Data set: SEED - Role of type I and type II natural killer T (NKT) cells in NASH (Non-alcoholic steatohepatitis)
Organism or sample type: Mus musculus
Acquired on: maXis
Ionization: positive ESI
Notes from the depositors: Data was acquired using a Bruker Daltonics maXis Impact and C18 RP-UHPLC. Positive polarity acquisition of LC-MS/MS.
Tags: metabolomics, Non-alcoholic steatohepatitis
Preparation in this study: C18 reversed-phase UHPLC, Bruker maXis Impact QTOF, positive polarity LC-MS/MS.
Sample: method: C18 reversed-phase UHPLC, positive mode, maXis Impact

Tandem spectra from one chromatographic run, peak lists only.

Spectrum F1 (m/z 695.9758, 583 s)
#m/z	Int. (%)
87.0444	100
675.4558	26
675.9581	32

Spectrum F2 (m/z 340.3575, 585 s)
#m/z	Int. (%)
88.0767	11
340.3584	100

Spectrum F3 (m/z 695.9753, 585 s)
#m/z	Int. (%)
87.0438	100
675.4462	44
677.4487	36

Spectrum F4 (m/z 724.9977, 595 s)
#m/z	Int. (%)
87.0445	100
203.1275	37
261.1702	22

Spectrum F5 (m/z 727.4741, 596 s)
#m/z	Int. (%)
87.0443	13
158.9669	5
203.1265	5
704.4727	9
724.8040	6
725.1450	6
725.4916	13
725.8320	11
727.4723	100

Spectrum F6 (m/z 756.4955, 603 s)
#m/z	Int. (%)
87.0447	21
145.0855	3
200.1223	4
203.1260	6
255.1546	3
261.1688	4
733.4813	4
733.9821	3
756.4952	100

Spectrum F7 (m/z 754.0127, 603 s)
#m/z	Int. (%)
87.0447	99
200.1250	45
203.1283	100
751.4735	30

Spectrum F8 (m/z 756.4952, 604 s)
#m/z	Int. (%)
87.0440	14
200.1168	2
203.1299	6
255.1561	3
733.4821	2
756.4960	100

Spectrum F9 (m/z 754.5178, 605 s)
#m/z	Int. (%)
87.0447	100
203.1293	45
733.4857	33

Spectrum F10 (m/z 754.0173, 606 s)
#m/z	Int. (%)
87.0458	100
117.0928	25
203.1285	19
475.2982	20
733.4998	19

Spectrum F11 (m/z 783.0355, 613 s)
#m/z	Int. (%)
81.0324	16
87.0445	100
145.0879	19
175.1316	27
200.1203	42
203.1276	31
417.2473	23
763.0186	25
